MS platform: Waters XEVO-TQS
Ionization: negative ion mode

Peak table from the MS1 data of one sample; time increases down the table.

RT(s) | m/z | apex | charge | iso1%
110 | 137.011 | 1.5e6 | - | -
110 | 261.432 | 1.3e6 | - | -
110 | 254.837 | 1.3e6 | - | -
110 | 225.382 | 1.2e6 | - | -
110 | 96.730 | 1.2e6 | - | -
112 | 234.923 | 6.0e6 | - | -
112 | 206.043 | 5.4e6 | - | -
112 | 205.851 | 5.1e6 | - | -
112 | 134.642 | 3.3e6 | - | -
112 | 159.617 | 3.2e6 | - | -
112 | 186.576 | 3.0e6 | - | -
112 | 161.986 | 2.7e6 | - | -
112 | 60.482 | 2.5e6 | - | -
112 | 114.533 | 2.2e6 | - | -
112 | 188.113 | 2.0e6 | - | -
112 | 254.965 | 1.8e6 | - | -
112 | 168.838 | 1.7e6 | - | -
114 | 162.050 | 3.7e6 | - | -
114 | 207.452 | 3.4e6 | - | -
114 | 259.511 | 2.7e6 | - | -
114 | 223.717 | 2.6e6 | - | -
114 | 61.251 | 2.5e6 | - | -
114 | 159.553 | 2.5e6 | - | -
114 | 334.619 | 2.4e6 | - | -
114 | 161.474 | 2.3e6 | - | -
114 | 221.732 | 2.2e6 | - | -
114 | 116.839 | 2.2e6 | - | -
114 | 187.985 | 1.8e6 | - | -
114 | 238.765 | 1.7e6 | - | -
114 | 187.537 | 1.4e6 | - | -
116 | 230.760 | 5.6e6 | - | -
116 | 159.745 | 3.8e6 | - | -
116 | 134.834 | 3.8e6 | - | -
116 | 208.028 | 3.3e6 | - | -
116 | 207.196 | 2.7e6 | - | -
116 | 187.665 | 2.6e6 | - | -
116 | 207.260 | 2.5e6 | - | -
116 | 207.132 | 1.9e6 | - | -
116 | 216.609 | 1.9e6 | - | -
116 | 216.545 | 1.7e6 | - | -
116 | 206.619 | 1.6e6 | - | -
116 | 213.279 | 1.4e6 | - | -
116 | 332.250 | 1.3e6 | - | -
118 | 232.745 | 8.4e6 | - | -
118 | 232.681 | 7.8e6 | - | -
118 | 232.361 | 6.6e6 | - | -
118 | 234.795 | 5.9e6 | - | -
118 | 234.538 | 5.8e6 | - | -
118 | 230.696 | 5.5e6 | - | -
118 | 230.504 | 5.2e6 | - | -
118 | 230.632 | 4.6e6 | - | -
118 | 230.888 | 4.3e6 | - | -
118 | 231.081 | 4.0e6 | - | -
118 | 232.233 | 4.0e6 | - | -
118 | 159.809 | 4.0e6 | - | -
118 | 159.489 | 3.5e6 | - | -
118 | 206.812 | 3.5e6 | - | -
118 | 161.858 | 3.4e6 | - | -
118 | 231.145 | 3.2e6 | - | -
118 | 231.209 | 3.0e6 | - | -
118 | 205.339 | 3.0e6 | - | -
118 | 214.752 | 2.7e6 | - | -
118 | 207.580 | 2.4e6 | - | -
118 | 187.729 | 2.4e6 | - | -
118 | 136.435 | 2.3e6 | - | -
118 | 207.836 | 2.3e6 | - | -
118 | 159.361 | 2.2e6 | - | -
118 | 334.939 | 2.2e6 | - | -
118 | 206.940 | 1.9e6 | - | -
118 | 231.337 | 1.8e6 | - | -
118 | 236.267 | 1.6e6 | - | -
118 | 212.447 | 1.6e6 | - | -
118 | 282.947 | 1.5e6 | - | -
118 | 117.095 | 1.5e6 | - | -
118 | 314.322 | 1.3e6 | - | -
120 | 234.666 | 6.7e6 | - | -
120 | 232.297 | 5.2e6 | - | -
120 | 233.130 | 4.5e6 | - | -
120 | 160.001 | 4.2e6 | - | -
120 | 134.898 | 3.4e6 | - | -
120 | 160.129 | 3.3e6 | - | -
120 | 207.004 | 3.2e6 | - | -
120 | 230.312 | 3.2e6 | - | -
120 | 160.065 | 2.9e6 | - | -
120 | 187.793 | 2.8e6 | - | -
120 | 325.335 | 2.5e6 | - | -
120 | 161.538 | 2.4e6 | - | -
120 | 311.440 | 2.0e6 | - | -
120 | 214.304 | 1.7e6 | - | -
120 | 169.222 | 1.4e6 | - | -
120 | 219.234 | 1.4e6 | - | -
122 | 205.723 | 5.4e6 | - | -
122 | 136.371 | 4.5e6 | - | -
122 | 207.900 | 3.3e6 | - | -
122 | 207.964 | 2.6e6 | - | -
122 | 236.780 | 2.6e6 | - | -
122 | 207.324 | 2.4e6 | - | -
122 | 206.235 | 2.3e6 | - | -
122 | 212.575 | 2.1e6 | - | -
122 | 330.777 | 2.1e6 | - | -
122 | 332.570 | 2.0e6 | - | -
122 | 215.008 | 1.9e6 | - | -
122 | 216.481 | 1.6e6 | - | -
122 | 221.796 | 1.5e6 | - | -
122 | 257.782 | 1.5e6 | - | -
122 | 136.563 | 1.4e6 | - | -
124 | 234.859 | 6.0e6 | - | -
124 | 230.440 | 4.0e6 | - | -
124 | 205.467 | 3.8e6 | - | -
124 | 233.194 | 3.8e6 | - | -
124 | 212.703 | 3.7e6 | - | -
124 | 204.186 | 3.3e6 | - | -
124 | 132.721 | 3.3e6 | - | -
124 | 61.058 | 3.2e6 | - | -
124 | 215.072 | 2.9e6 | - | -
124 | 214.688 | 2.6e6 | - | -
124 | 136.755 | 2.2e6 | - | -
124 | 189.714 | 2.0e6 | - | -
124 | 206.491 | 1.9e6 | - | -
124 | 168.966 | 1.8e6 | - | -
124 | 206.684 | 1.7e6 | - | -
124 | 283.267 | 1.6e6 | - | -
124 | 169.158 | 1.6e6 | - | -
124 | 339.101 | 1.6e6 | - | -
126 | 205.531 | 4.8e6 | - | -
126 | 207.068 | 3.6e6 | - | -
126 | 230.376 | 3.3e6 | - | -
126 | 206.876 | 3.2e6 | - | -
126 | 236.972 | 2.7e6 | - | -
126 | 161.410 | 2.6e6 | - | -
126 | 214.560 | 2.5e6 | - | -
126 | 214.944 | 2.4e6 | - | -
126 | 132.465 | 2.3e6 | - | -
126 | 206.555 | 2.1e6 | - | -
126 | 124.075 | 2.1e6 | - | -
126 | 215.136 | 2.0e6 | - | -
126 | 213.023 | 2.0e6 | - | -
126 | 214.496 | 2.0e6 | - | -
126 | 338.909 | 1.6e6 | - | -
126 | 94.425 | 1.6e6 | - | -
126 | 204.250 | 1.5e6 | - | -
126 | 330.457 | 1.5e6 | - | -
126 | 98.908 | 1.4e6 | - | -
128 | 234.602 | 5.8e6 | - | -
128 | 233.066 | 5.1e6 | - | -
128 | 207.388 | 2.5e6 | - | -
128 | 116.711 | 2.4e6 | - | -
128 | 259.895 | 2.3e6 | - | -
128 | 223.781 | 2.2e6 | - | -
128 | 234.090 | 2.0e6 | - | -
128 | 116.967 | 2.0e6 | - | -
128 | 221.604 | 2.0e6 | - | -
128 | 169.030 | 1.9e6 | - | -
128 | 257.910 | 1.8e6 | - | -
128 | 259.383 | 1.8e6 | - | -
128 | 213.151 | 1.7e6 | - | -
128 | 221.860 | 1.5e6 | - | -
128 | 189.586 | 1.5e6 | - | -
131 | 230.953 | 4.8e6 | - | -
131 | 230.568 | 4.4e6 | - | -
131 | 132.785 | 3.7e6 | - | -
131 | 207.708 | 3.3e6 | - | -
131 | 162.114 | 3.2e6 | - | -
131 | 133.105 | 3.0e6 | - | -
131 | 207.516 | 2.7e6 | - | -
131 | 214.432 | 2.7e6 | - | -
131 | 206.748 | 2.5e6 | - | -
131 | 221.668 | 2.5e6 | - | -
131 | 212.959 | 2.2e6 | - | -
131 | 223.589 | 2.2e6 | - | -
131 | 206.299 | 2.0e6 | - | -
131 | 312.529 | 1.8e6 | - | -
131 | 255.029 | 1.8e6 | - | -
131 | 189.906 | 1.8e6 | - | -
131 | 162.242 | 1.7e6 | - | -
131 | 114.918 | 1.7e6 | - | -
131 | 332.826 | 1.6e6 | - | -
131 | 334.875 | 1.5e6 | - | -
131 | 339.165 | 1.3e6 | - | -
133 | 204.058 | 3.8e6 | - | -
133 | 134.770 | 3.6e6 | - | -
133 | 60.738 | 3.5e6 | - | -
133 | 132.849 | 3.4e6 | - | -
133 | 132.977 | 3.2e6 | - | -
133 | 132.657 | 2.9e6 | - | -
133 | 133.169 | 2.4e6 | - | -
133 | 324.630 | 2.2e6 | - | -
133 | 214.816 | 2.1e6 | - | -
133 | 259.703 | 1.9e6 | - | -
133 | 223.333 | 1.7e6 | - | -
133 | 114.662 | 1.5e6 | - | -
133 | 146.937 | 1.1e6 | - | -
135 | 233.002 | 7.6e6 | - | -
135 | 232.938 | 7.5e6 | - | -
135 | 235.051 | 5.3e6 | - | -
135 | 234.218 | 4.0e6 | - | -
135 | 203.930 | 3.9e6 | - | -
135 | 203.674 | 3.9e6 | - | -
135 | 132.401 | 3.5e6 | - | -
135 | 161.602 | 2.9e6 | - | -
